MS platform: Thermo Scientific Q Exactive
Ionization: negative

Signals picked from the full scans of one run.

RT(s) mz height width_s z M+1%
910 776.007 4.0e5 3 - -
910 633.493 2.5e5 2 - -
910 577.548 1.5e5 11 - -
911 797.961 3.5e5 3 - -
911 940.012 3.1e5 3 - -
911 977.019 1.6e5 5 - -
911 551.445 5.7e5 2 - -
911 347.020 3.8e5 12 - -
911 404.998 3.6e5 3 - -
911 576.998 3.3e5 4 - -
911 732.014 3.3e5 3 - -
911 798.545 2.9e5 2 - -
911 388.272 1.4e5 4 - -
912 568.008 5.4e5 5 - -
912 82.003 4.9e5 5 - -
912 486.005 4.7e5 7 - -
912 487.001 4.3e5 3 - -
912 322.000 3.3e5 6 - -
912 887.029 2.8e5 3 - -
912 570.986 2.5e5 5 - -
912 135.045 2.2e5 5 - -
912 781.000 1.2e5 4 - -
912 124.001 6.0e5 8 - -
912 493.993 5.9e5 14 - -
912 739.499 5.9e5 3 - -
912 895.016 5.1e5 5 - -
912 733.012 2.7e5 2 - -
912 322.995 2.7e5 8 - -
912 899.010 1.6e5 4 - -
912 918.980 1.5e5 2 - -
912 715.957 1.5e5 3 - -
912 694.003 1.2e5 2 - -
912 817.008 3.2e5 2 - -
912 306.196 2.5e5 3 - -
912 858.011 1.6e5 5 - -
912 554.011 1.5e5 7 - -
912 504.995 1.1e5 4 - -
913 404.003 5.0e5 7 - -
913 764.026 2.5e5 2 - -
913 972.981 2.1e5 3 - -
913 735.007 3.2e5 2 - -
913 569.005 2.8e5 2 - -
913 836.978 2.0e5 8 - -
913 305.855 1.9e5 2 - -
913 387.785 1.2e5 3 - -
913 828.989 1.0e5 3 - -
913 534.492 2.5e5 2 - -
913 746.984 2.4e5 3 - -
913 710.480 2.2e5 2 - -
913 861.962 2.0e5 2 - -
913 664.982 9.8e4 2 - -
914 141.966 5.2e5 4 - -
914 844.962 3.4e5 5 - -
914 686.477 2.3e5 4 - -
914 157.994 2.3e5 2 - -
914 850.483 1.2e5 2 - -
914 389.290 8.7e5 40 1 35
914 627.975 4.8e5 2 - -
914 182.012 4.4e5 18 - -
914 860.991 3.9e5 2 - -
914 590.966 3.6e5 5 - -
914 144.024 2.9e5 6 - -
914 779.960 2.7e5 5 - -
914 673.027 2.5e5 2 - -
914 521.969 2.2e5 3 - -
914 645.475 2.2e5 2 - -
914 533.991 5.9e5 9 - -
914 762.960 4.4e5 2 - -
914 562.971 4.1e5 2 - -
914 225.994 3.7e5 9 - -
914 442.992 3.6e5 8 - -
914 284.962 2.0e5 10 - -
914 698.999 1.9e5 4 - -
914 313.103 1.9e5 2 - -
914 604.473 1.1e5 6 - -
914 306.197 9.9e4 5 - -
914 386.788 7.6e5 5 - -
914 791.980 3.3e5 3 - -
914 727.477 2.9e5 2 - -
914 550.625 2.2e5 2 - -
914 918.978 2.2e5 2 - -
914 873.984 1.9e5 3 - -
914 494.994 1.8e5 4 - -
914 591.947 1.1e5 3 - -
915 750.978 3.8e5 3 - -
915 672.969 3.6e5 7 - -
915 472.003 2.2e5 13 - -
915 544.941 1.9e5 3 - -
915 524.994 2.2e5 4 - -
915 428.067 1.8e5 3 - -
915 832.980 1.7e5 3 - -
915 696.989 6.2e5 8 - -
915 709.978 3.4e5 4 - -
915 778.990 3.3e5 6 - -
915 553.986 3.2e5 2 - -
915 586.973 2.9e5 2 - -
915 594.988 2.7e5 3 - -
915 512.986 2.2e5 4 - -
915 157.011 1.7e5 2 - -
916 614.985 5.9e5 9 - -
916 754.973 2.7e5 6 - -
916 429.023 2.5e5 3 - -
916 658.975 2.3e5 5 - -
916 534.492 2.2e5 2 - -
916 751.479 1.8e5 3 - -
916 304.858 8.3e5 2 1 9
916 668.976 3.4e5 5 - -
916 366.964 1.6e5 1 - -
916 360.989 4.9e5 12 - -
916 141.967 3.8e5 8 - -
916 545.971 1.6e5 3 - -
917 550.949 6.6e5 7 - -
917 532.982 5.4e5 7 - -
917 468.945 5.4e5 10 - -
917 158.989 4.1e5 46 - -
917 680.957 3.8e5 7 - -
917 141.074 3.4e5 5 - -
917 468.705 3.0e5 2 - -
917 635.990 2.0e5 4 - -
917 186.038 1.7e5 9 - -
917 386.942 4.0e5 10 - -
917 307.997 3.8e5 5 - -
917 171.139 2.8e5 167 - -
917 87.045 2.0e5 58 - -
917 623.968 1.4e5 7 - -
917 424.982 1.2e5 2 - -
917 304.847 6.5e5 2 - -
917 142.996 6.2e5 24 - -
917 462.937 2.9e5 5 - -
917 101.024 2.2e5 2 - -
917 506.900 2.1e5 4 - -
917 426.960 1.8e5 7 - -
917 417.321 5.6e5 19 1 34
917 242.965 3.4e5 10 - -
917 101.060 2.9e5 29 - -
917 149.055 2.7e5 43 - -
917 508.963 2.2e5 7 - -
917 129.092 1.7e5 2 - -
917 504.970 1.3e5 2 - -
917 487.001 1.2e5 2 - -
918 122.022 5.8e5 21 - -
918 390.000 4.2e5 8 - -
918 278.986 2.9e5 16 - -
918 135.045 2.3e5 74 - -
918 626.943 1.6e5 6 - -
918 122.033 1.5e5 4 - -
918 670.906 1.3e5 2 - -
918 140.798 1.3e5 5 - -
918 201.020 4.8e5 7 - -
918 352.212 2.5e5 6 - -
918 200.053 1.5e5 4 - -
918 740.977 1.4e5 2 - -
918 516.950 1.3e5 7 - -
918 136.051 1.3e5 14 - -
918 183.013 1.2e5 3 - -
918 450.979 4.4e5 10 - -
918 283.961 4.2e5 13 - -
918 424.898 1.9e5 12 - -
918 588.904 1.9e5 6 - -
918 176.044 1.4e5 4 - -
918 160.962 1.3e5 16 - -
919 157.123 5.4e5 168 - -
919 368.976 5.0e5 12 - -
919 318.068 2.4e5 6 - -
919 235.181 1.8e5 3 - -
919 631.954 1.1e5 5 - -
919 197.048 5.2e5 6 - -
919 258.047 1.8e5 6 - -
919 484.919 1.6e5 11 - -
919 281.051 1.1e5 2 - -
919 180.037 6.5e5 6 - -
919 166.983 3.4e5 8 - -
919 265.074 3.2e5 7 - -
919 215.015 2.7e5 6 - -
919 267.090 2.3e5 8 - -
919 342.895 2.2e5 12 - -
919 117.001 1.6e5 5 - -
919 400.071 1.2e5 2 - -
920 380.934 3.5e5 16 - -
920 402.916 2.3e5 14 - -
920 329.987 2.1e5 8 - -
920 598.953 2.0e5 5 - -
920 95.980 1.0e5 1 - -
920 131.044 1.0e5 6 - -
920 222.030 1.9e5 4 - -
920 313.104 1.5e5 4 - -
920 340.050 1.2e5 6 - -
920 137.027 2.6e5 6 - -
920 247.984 1.8e5 11 - -
920 104.035 1.8e5 15 - -
920 181.087 9.9e4 6 - -
921 261.978 2.8e5 12 - -
921 304.939 2.6e5 16 - -
921 129.092 2.1e5 69 - -
921 101.006 2.0e5 6 - -
921 294.179 1.6e5 2 - -
921 244.113 1.1e5 13 - -
921 82.003 2.4e5 6 - -
921 239.039 1.7e5 2 - -
921 93.046 1.6e5 6 - -
921 156.998 1.5e5 5 - -
921 110.072 1.2e5 5 - -
921 217.011 1.2e5 1 - -
921 74.024 1.1e5 8 - -
921 549.951 2.1e5 5 - -
921 185.076 1.8e5 7 - -
921 224.999 1.4e5 2 - -
921 152.035 1.2e5 2 - -
921 328.058 1.6e5 22 - -
921 227.005 1.3e5 5 - -
922 286.973 3.7e5 17 - -
922 118.041 2.7e5 53 - -
922 96.939 2.5e5 8 - -
922 141.052 9.9e4 1 - -
922 111.020 1.8e5 8 - -
922 196.994 7.0e5 15 - -
923 116.071 6.6e5 5 - -
923 298.931 6.1e5 34 - -
923 258.986 1.9e5 19 - -
923 260.892 1.8e5 27 - -
923 118.051 1.8e5 18 - -
923 178.896 1.2e5 8 - -
923 180.931 1.1e5 7 - -
923 434.947 9.9e4 2 - -
923 304.857 2.2e5 2 - -
923 78.981 1.0e5 5 - -
923 142.074 2.5e5 10 - -
923 147.067 2.2e5 6 - -
924 176.983 4.6e5 36 - -
924 100.009 1.9e5 11 - -
924 92.034 1.5e5 139 - -
924 233.086 1.4e5 5 - -
924 344.958 1.1e5 11 - -
924 179.049 1.1e5 11 - -
924 115.076 2.8e5 29 - -
924 304.849 1.8e5 4 - -
924 262.954 1.4e5 13 - -
924 276.949 1.3e5 27 - -
924 316.059 1.0e5 5 - -
924 96.938 2.4e5 3 - -
925 228.118 1.4e5 3 - -
925 224.165 5.2e5 15 1 19
925 527.969 2.5e5 42 - -
925 98.974 2.2e5 10 - -
925 233.154 1.1e5 155 - -
926 73.029 5.1e5 9 - -
926 240.947 1.2e5 27 - -
926 97.000 3.2e5 3 - -
926 320.913 2.5e5 21 - -
926 633.126 1.1e5 24 - -
926 162.940 1.1e5 8 - -
926 282.111 9.9e4 8 - -
927 82.003 1.7e5 7 - -
927 130.060 1.5e5 102 - -
927 238.910 1.4e5 34 - -
927 434.948 1.0e5 4 - -
927 96.939 3.3e5 5 - -
927 222.914 3.0e5 6 - -
927 304.853 1.4e5 3 - -
927 178.896 1.1e5 6 - -
927 106.041 1.0e5 6 - -
928 85.999 3.7e5 9 - -
928 179.976 2.8e5 28 - -
928 255.233 3.7e5 155 - -
929 101.981 2.9e5 9 - -
929 223.124 2.2e5 8 - -
929 222.911 2.1e5 6 - -
929 283.029 2.0e5 53 - -
929 154.947 3.1e5 13 - -
929 115.920 1.2e5 14 - -
929 74.024 1.1e5 158 - -
930 204.970 3.6e5 26 - -
930 89.024 3.4e5 19 - -
930 239.039 1.7e5 9 - -
930 278.000 1.4e5 8 - -
931 352.945 1.0e5 10 - -
931 236.952 7.3e5 7 - -
931 95.980 1.4e5 21 - -
931 119.976 1.3e5 8 - -
931 78.937 1.1e5 8 - -
931 235.953 1.7e5 7 - -
931 159.938 1.1e5 2 - -
932 172.957 6.1e5 14 - -
932 283.264 1.7e5 56 1 27
932 156.997 1.7e5 17 - -
932 119.976 1.4e5 3 - -
932 232.979 1.3e5 12 - -
932 237.952 1.3e5 5 - -
932 76.970 2.5e5 16 - -
933 96.939 3.6e5 5 - -
933 200.023 1.0e5 5 - -
933 96.976 1.9e5 2 - -
933 195.905 1.6e5 6 - -
933 158.939 6.6e5 12 - -
933 199.170 1.7e5 65 - -
934 117.928 4.8e5 9 - -
934 143.107 3.5e5 75 - -
934 114.934 2.1e5 7 - -
934 178.897 1.0e5 8 - -
934 85.999 4.1e5 6 - -
934 99.926 2.4e5 10 - -
934 118.926 1.4e5 9 - -
935 89.024 4.0e5 3 - -
936 82.003 1.2e5 12 - -
937 97.000 3.7e5 4 - -
937 305.068 2.2e5 46 - -
937 78.981 1.3e5 18 - -
937 98.974 2.3e5 6 - -
938 242.079 4.2e5 74 - -
938 141.072 4.7e5 2 - -
938 96.938 3.3e5 4 - -
938 116.972 2.9e5 4 - -
939 85.999 4.4e5 6 - -
939 92.975 1.8e5 28 - -
940 97.000 3.7e5 4 - -
940 115.040 4.1e5 33 - -
940 89.024 4.0e5 7 - -
941 73.029 5.1e5 15 - -
941 101.024 2.1e5 18 - -
941 96.939 3.4e5 4 - -
941 78.937 1.4e5 8 - -
942 76.970 2.0e5 9 - -
943 85.999 4.2e5 6 - -
944 116.972 2.3e5 10 - -
945 356.103 1.3e5 49 1 20
945 136.051 1.0e5 33 - -
947 115.076 2.2e5 4 - -
948 101.060 2.1e5 2 - -
948 156.997 1.3e5 1 - -
949 117.019 1.3e5 145 - -
949 122.033 1.6e5 159 - -
949 264.100 1.3e5 15 - -
950 115.076 1.9e5 2 - -
950 251.097 1.2e5 12 - -
950 97.000 3.6e5 2 - -
950 78.981 1.3e5 7 - -
950 105.989 7.6e5 152 - -
950 85.999 3.9e5 4 - -
951 293.176 7.0e5 152 - -
951 233.086 1.0e5 16 - -
951 426.022 2.4e5 68 - -
951 134.895 1.8e5 18 - -
952 115.076 2.2e5 33 - -
952 78.936 1.3e5 5 - -
952 73.029 4.6e5 129 - -
952 96.938 3.7e5 5 - -
952 282.111 1.1e5 14 - -
953 116.972 1.7e5 4 - -
953 147.067 1.5e5 14 - -
953 112.985 1.0e5 53 - -
954 98.024 2.5e5 44 - -
954 294.179 1.4e5 58 - -
955 96.999 3.8e5 6 - -
955 131.090 1.0e5 148 - -
956 96.939 3.8e5 3 - -
956 78.937 1.3e5 5 - -
956 156.997 1.3e5 30 - -
957 155.065 1.4e5 16 - -
959 131.035 1.1e5 50 - -
960 116.071 7.3e5 146 - -
960 92.975 1.9e5 8 - -
961 89.024 4.3e5 134 - -
961 96.939 3.8e5 1 - -
961 78.936 1.3e5 2 - -
962 141.071 8.5e5 3 - -
962 129.055 2.1e5 55 - -
963 612.147 1.0e5 39 - -
963 101.060 2.0e5 30 - -
964 306.076 4.3e5 151 - -
964 97.000 3.7e5 4 - -
964 78.981 1.3e5 4 - -
965 140.963 8.2e5 10 - -
966 263.475 1.2e5 30 - -
968 141.068 2.7e5 1 - -
968 505.987 8.8e5 58 1 13
968 611.144 3.7e5 51 - -
970 278.000 1.3e5 12 - -
971 235.953 1.3e5 15 - -
971 85.999 2.9e5 6 - -
971 115.003 2.5e5 26 - -
972 96.939 4.9e5 10 - -
972 98.024 2.5e5 2 - -
972 236.952 2.0e5 13 - -
972 92.975 2.0e5 6 - -
973 136.891 1.2e5 12 - -
973 217.003 1.2e5 142 - -
973 442.016 1.1e5 32 - -
974 141.071 6.0e5 5 - -
974 78.981 2.0e5 6 - -
974 358.869 1.0e5 36 - -
974 134.894 3.3e5 15 - -
974 96.938 2.9e5 2 - -
974 134.017 2.1e5 35 - -
974 482.960 1.2e5 43 - -
974 85.999 2.7e5 17 - -
974 92.975 2.2e5 4 - -
975 98.024 2.8e5 6 - -
975 168.043 2.5e5 68 - -
975 129.055 2.0e5 4 - -
975 190.932 1.6e5 13 - -
